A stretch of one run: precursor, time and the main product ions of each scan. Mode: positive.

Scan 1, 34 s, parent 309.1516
[
119.0433(0.049)
129.0240(0.169)
131.0489(0.068)
151.0392(0.125)
160.0529(0.054)
163.0393(0.076)
164.0435(0.065)
169.0504(0.063)
181.0471(1.000)
182.0530(0.144)
187.0369(0.050)
214.0263(0.046)
214.0587(0.049)
216.0426(0.059)
220.0377(0.068)
225.0739(0.774)
226.0842(0.074)
231.0642(0.391)
232.0689(0.124)
242.0531(0.096)
259.0244(0.086)
260.0684(0.238)
262.0646(0.072)
263.0710(0.082)
265.0489(0.053)
274.0469(0.074)
275.0935(0.971)
276.0948(0.185)
]

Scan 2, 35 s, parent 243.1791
[
102.0884(0.265)
123.1153(0.112)
127.0482(0.052)
129.0727(0.078)
136.0612(0.046)
136.0913(0.051)
156.1362(0.107)
169.0758(0.080)
170.0582(0.241)
183.0715(0.053)
195.0554(0.074)
197.0684(1.000)
198.0732(0.180)
202.1062(0.157)
213.0647(0.052)
215.0814(0.837)
216.0849(0.163)
228.1031(0.049)
]

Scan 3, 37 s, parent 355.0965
[
89.0381(0.026)
98.9703(0.022)
117.0325(0.047)
120.0768(0.020)
122.9736(0.020)
128.9602(0.021)
135.0437(0.396)
136.0457(0.032)
136.0740(0.021)
145.0272(0.372)
146.0367(0.035)
163.0098(0.045)
163.0376(1.000)
164.0411(0.068)
165.0455(0.024)
166.0862(0.024)
177.0531(0.020)
181.0392(0.021)
220.1321(0.026)
224.1748(0.020)
240.9407(0.020)
250.0934(0.025)
]

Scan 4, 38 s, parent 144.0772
[
89.0416(0.095)
91.0520(0.408)
113.0301(0.123)
115.0536(1.000)
116.0559(0.370)
116.9684(0.109)
117.0601(0.571)
118.0656(0.191)
127.0522(0.228)
128.0498(0.430)
132.0338(0.112)
142.0616(0.267)
144.0774(0.678)
]

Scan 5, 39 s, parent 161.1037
[
80.9476(0.017)
91.0524(0.101)
103.0527(0.034)
104.0506(0.018)
115.0530(0.362)
116.0572(0.042)
117.0655(0.237)
118.0664(0.046)
127.0540(0.098)
128.0545(0.038)
129.0477(0.025)
131.0528(0.015)
134.0570(0.017)
141.9686(0.020)
142.0650(0.046)
143.0714(0.614)
144.0798(1.000)
144.1237(0.017)
145.0814(0.182)
146.0493(0.019)
146.0659(0.022)
155.0593(0.174)
156.0745(0.018)
]

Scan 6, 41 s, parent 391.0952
[
127.0401(0.102)
133.0649(0.069)
133.9705(0.077)
137.0583(0.049)
139.0376(0.095)
149.0206(0.120)
153.0199(0.325)
153.0645(0.049)
165.0545(0.126)
179.0353(0.068)
195.0666(0.049)
201.0535(0.050)
209.0447(0.089)
219.0664(0.060)
221.0862(0.079)
222.0604(0.068)
223.0598(1.000)
224.0648(0.079)
229.0489(0.095)
247.0664(0.090)
271.9314(0.055)
275.0505(0.100)
287.0537(0.073)
303.0480(0.066)
304.0515(0.051)
313.0779(0.055)
325.1382(0.059)
375.9724(0.057)
]

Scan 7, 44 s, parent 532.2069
[
89.0244(0.053)
142.0857(0.036)
153.0572(0.036)
199.0724(0.031)
225.0608(0.034)
231.0673(0.051)
265.0841(0.062)
275.0929(0.122)
277.0835(0.034)
293.0787(0.101)
297.1167(0.032)
303.0529(0.037)
319.0822(0.068)
323.0977(0.032)
325.1128(0.057)
342.1104(0.093)
343.1135(0.040)
427.1404(0.040)
445.1051(0.037)
458.1107(0.039)
473.1444(1.000)
474.0923(0.039)
474.1417(0.217)
475.1499(0.074)
]

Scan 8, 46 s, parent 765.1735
[
237.0283(0.058)
303.0524(0.069)
317.0836(0.059)
324.0302(0.050)
325.0301(0.039)
331.0978(0.033)
463.1433(1.000)
464.1433(0.209)
465.1409(0.062)
540.0034(0.052)
602.0236(0.054)
615.1194(0.038)
622.0295(0.040)
677.9537(0.086)
695.9758(0.067)
721.9536(0.080)
722.9617(0.047)
739.9748(0.049)
]

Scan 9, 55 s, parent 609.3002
[
303.0177(0.072)
303.0488(0.467)
337.1992(0.050)
411.9461(0.047)
609.3080(1.000)
]

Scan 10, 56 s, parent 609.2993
[
129.0504(0.014)
137.0571(0.010)
285.1452(0.010)
303.0501(1.000)
304.0084(0.015)
304.0550(0.089)
]

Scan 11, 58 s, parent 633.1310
[
158.9968(0.038)
177.0060(0.071)
185.0101(0.038)
185.0411(0.054)
189.0096(0.043)
201.0087(0.108)
203.0204(0.061)
219.0177(0.110)
237.0240(0.043)
243.0787(0.043)
261.0326(0.054)
303.0492(0.495)
304.0522(0.127)
324.0218(0.169)
325.0306(0.155)
331.0993(1.000)
332.1047(0.152)
377.0139(0.214)
395.0275(0.194)
396.0335(0.078)
419.0232(0.076)
419.0545(0.038)
445.0385(0.042)
485.0369(0.077)
487.0877(0.064)
503.0501(0.066)
622.0262(0.261)
631.0963(0.077)
]

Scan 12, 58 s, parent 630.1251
[
98.9733(0.080)
142.9995(0.047)
161.0103(0.050)
177.0050(0.049)
185.0110(0.080)
195.0169(0.058)
200.9973(0.063)
203.0235(0.062)
219.0158(0.207)
237.0263(0.104)
287.0343(0.049)
303.0501(1.000)
304.0512(0.198)
324.0260(0.178)
325.0337(0.157)
331.0986(0.912)
334.0573(0.057)
340.9946(0.116)
347.0569(0.054)
377.0201(0.290)
378.0185(0.057)
395.0252(0.246)
419.0285(0.146)
443.0334(0.043)
476.0769(0.074)
485.0421(0.072)
503.0508(0.169)
504.0536(0.058)
]

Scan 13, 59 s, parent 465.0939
[
97.0282(0.037)
109.0785(0.038)
201.1242(0.032)
285.0419(0.051)
302.9896(0.036)
303.0502(1.000)
304.0517(0.128)
305.0583(0.057)
340.9927(0.044)
359.0128(0.031)
377.0229(0.126)
378.0359(0.040)
395.0309(0.088)
446.3242(0.108)
]

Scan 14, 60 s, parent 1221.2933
[
85.0279(0.011)
129.0532(0.037)
303.0494(1.000)
304.0530(0.183)
305.0550(0.030)
465.1013(0.115)
466.1032(0.029)
611.1647(0.014)
]

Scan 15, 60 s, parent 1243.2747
[
303.0494(0.120)
304.0612(0.033)
331.0997(0.058)
332.0991(0.020)
465.0954(0.013)
487.0708(0.015)
629.0505(0.051)
630.0610(0.017)
630.1526(0.013)
630.6323(0.013)
631.1103(0.011)
633.1417(1.000)
634.1449(0.378)
635.1461(0.084)
649.1063(0.035)
651.1320(0.013)
951.1613(0.033)
952.1531(0.011)
]

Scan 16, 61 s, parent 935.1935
[
129.0504(0.109)
147.0651(0.053)
182.0791(0.071)
219.0166(0.097)
289.0609(0.059)
303.0515(1.000)
304.0533(0.263)
305.0572(0.053)
334.0608(0.074)
347.0698(0.071)
365.0627(0.086)
419.0281(0.083)
466.1270(0.054)
476.0815(0.086)
476.5675(0.079)
477.0633(0.057)
479.1093(0.052)
485.0332(0.050)
544.0903(0.046)
630.6395(0.061)
631.0989(0.136)
631.1696(0.070)
632.1074(0.094)
633.1431(0.047)
649.1168(0.301)
650.1198(0.099)
667.1213(0.050)
]

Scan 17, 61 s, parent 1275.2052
[
291.0207(0.070)
303.0464(0.062)
363.0402(0.148)
391.9859(0.048)
414.9902(0.059)
417.0046(0.074)
430.9964(0.043)
443.0072(0.044)
444.0156(0.049)
453.0000(0.092)
467.0070(0.043)
483.0042(0.060)
503.0241(0.119)
517.0190(0.091)
518.0231(0.109)
519.0207(0.953)
520.0231(0.251)
521.0306(0.112)
633.1356(0.122)
656.0117(0.050)
657.9071(0.052)
658.0022(1.000)
659.0036(0.547)
660.0095(0.108)
663.0770(0.049)
665.0813(0.585)
666.0774(0.154)
667.0881(0.112)
]

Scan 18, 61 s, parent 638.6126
[
173.0136(0.055)
189.0093(0.047)
191.9630(0.047)
201.0073(0.064)
207.0161(0.056)
219.0117(0.054)
254.9208(0.047)
303.0511(1.000)
304.0521(0.095)
305.0596(0.051)
340.9977(0.067)
377.0154(0.265)
378.0263(0.049)
379.0146(0.053)
392.9837(0.076)
393.9833(0.078)
395.0270(0.222)
396.0305(0.067)
415.9687(0.052)
453.0028(0.046)
518.0095(0.049)
519.0281(0.165)
538.0017(0.075)
540.0000(0.076)
602.0276(0.394)
622.0296(0.501)
623.0298(0.077)
635.1579(0.056)
]

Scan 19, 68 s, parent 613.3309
[
292.1004(0.037)
295.0893(0.040)
303.0490(1.000)
304.0485(0.220)
305.0560(0.081)
319.1978(0.038)
558.0342(0.044)
]

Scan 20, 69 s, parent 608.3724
[
90.0194(0.046)
128.0485(0.055)
133.0860(0.136)
303.0488(1.000)
304.0557(0.052)
]

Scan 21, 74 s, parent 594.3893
[
93.0701(0.030)
112.0757(0.031)
120.0879(0.029)
142.1200(0.030)
145.1013(0.038)
146.1023(0.043)
147.1165(0.034)
149.0960(0.080)
161.1334(0.191)
173.1350(0.055)
255.1586(0.034)
255.2107(0.716)
256.1865(0.032)
256.2139(0.119)
257.2287(0.032)
273.2254(0.068)
274.2234(0.055)
283.2423(0.041)
409.0321(0.029)
435.2787(0.215)
436.2741(0.115)
452.9806(0.031)
547.3636(0.036)
576.3885(1.000)
577.3870(0.386)
578.3860(0.138)
]

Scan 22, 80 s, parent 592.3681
[
109.0675(0.062)
112.0746(0.107)
175.0225(0.049)
255.2097(0.268)
273.2176(0.055)
335.1642(0.061)
337.1792(0.057)
435.2689(0.166)
436.2827(0.054)
574.3174(0.062)
574.3735(1.000)
575.3807(0.320)
576.3862(0.270)
577.3853(0.097)
]

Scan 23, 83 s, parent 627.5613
[
184.0641(0.044)
186.9935(0.043)
201.0085(0.078)
245.0375(0.043)
257.0391(0.044)
287.0479(0.062)
291.9153(0.044)
324.9979(0.071)
331.9579(0.065)
353.9461(0.046)
361.0157(0.179)
379.0315(0.162)
380.0399(0.049)
403.0359(0.078)
429.0489(0.054)
456.9990(0.045)
477.9906(0.075)
478.9957(0.077)
540.0068(0.068)
541.0182(0.056)
542.0126(0.178)
560.0198(0.071)
622.0289(0.443)
623.0247(0.071)
624.0272(1.000)
625.0352(0.564)
626.0331(0.051)
]

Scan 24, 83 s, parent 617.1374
[
243.0856(0.054)
261.0370(0.046)
287.0535(0.094)
308.0333(0.060)
309.0316(0.110)
331.0989(0.548)
331.9401(0.042)
332.0999(0.072)
335.1562(0.092)
336.1755(0.051)
339.1916(0.057)
351.1910(0.040)
353.9666(0.042)
357.2214(0.050)
393.9722(0.083)
413.9800(0.059)
415.9716(0.078)
455.9886(0.059)
471.0984(0.043)
475.9701(0.041)
477.9769(0.060)
540.0015(0.265)
558.0109(0.089)
617.1451(1.000)
]

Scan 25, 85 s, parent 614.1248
[
181.0454(0.092)
203.0156(0.114)
219.0175(0.119)
233.1014(0.116)
243.0667(0.093)
287.0505(0.450)
288.0645(0.118)
303.0489(0.208)
308.0287(0.157)
309.0369(0.178)
325.0051(0.129)
331.0970(1.000)
361.0126(0.163)
379.0327(0.216)
403.0281(0.122)
471.0865(0.093)
558.0115(0.095)
]

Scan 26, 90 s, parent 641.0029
[
309.9546(0.049)
351.9561(0.053)
373.9562(0.050)
453.9919(0.047)
455.9825(0.078)
457.9870(0.068)
459.9766(0.057)
473.1402(0.053)
517.9994(0.161)
538.0084(0.060)
539.0134(0.057)
539.9835(0.065)
562.0065(0.067)
582.0186(0.190)
583.0366(0.090)
602.0258(1.000)
603.0226(0.142)
604.0215(0.048)
617.9520(0.065)
619.9651(0.055)
620.9600(0.050)
622.0416(0.102)
637.9719(0.079)
641.0065(0.074)
]

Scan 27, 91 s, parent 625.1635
[
269.9368(0.012)
289.9421(0.017)
291.9375(0.011)
317.0654(0.011)
331.9538(0.025)
351.9595(0.017)
373.9648(0.010)
393.9702(0.047)
413.9768(0.031)
415.9725(0.024)
455.9870(0.038)
457.9827(0.012)
475.9934(0.044)
477.9904(0.067)
478.9897(0.016)
540.0063(0.169)
541.0093(0.046)
558.0156(0.058)
559.0189(0.018)
622.0289(1.000)
623.0319(0.344)
]

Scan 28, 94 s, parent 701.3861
[
338.2099(0.034)
469.1125(0.032)
567.0356(0.035)
622.0369(0.132)
644.0073(0.183)
701.3915(1.000)
]

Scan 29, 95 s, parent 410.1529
[
230.0855(0.056)
254.0826(0.093)
255.0921(0.055)
256.0849(0.043)
260.0819(0.068)
267.0432(0.041)
272.0977(0.146)
273.0648(0.056)
273.0985(0.076)
284.1402(0.040)
285.1008(0.255)
339.2226(0.162)
340.2198(0.081)
342.2308(0.040)
343.8282(0.041)
359.2408(0.041)
374.1402(0.198)
375.1443(0.053)
392.1482(0.433)
393.1489(0.088)
394.1537(0.039)
410.1573(1.000)
]

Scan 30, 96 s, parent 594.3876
[
112.0740(0.075)
113.0840(0.010)
121.0960(0.010)
142.1179(0.012)
159.1164(0.014)
161.1318(0.037)
251.1818(0.024)
253.1965(0.053)
255.2083(0.069)
256.2135(0.012)
271.2013(0.040)
273.2245(0.026)
283.2415(0.013)
287.0565(0.030)
355.1871(0.013)
396.3235(0.010)
433.2579(0.024)
545.3469(0.013)
574.3769(0.121)
575.3776(0.069)
576.3889(1.000)
577.2850(0.015)
577.3928(0.396)
578.3935(0.066)
592.3803(0.024)
]

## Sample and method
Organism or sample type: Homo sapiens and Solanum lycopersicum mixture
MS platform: maXis
Material: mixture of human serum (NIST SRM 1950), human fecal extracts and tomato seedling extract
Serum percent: 0
Extract: 70/30 methanol/water, SPE Oasis HLB
Study: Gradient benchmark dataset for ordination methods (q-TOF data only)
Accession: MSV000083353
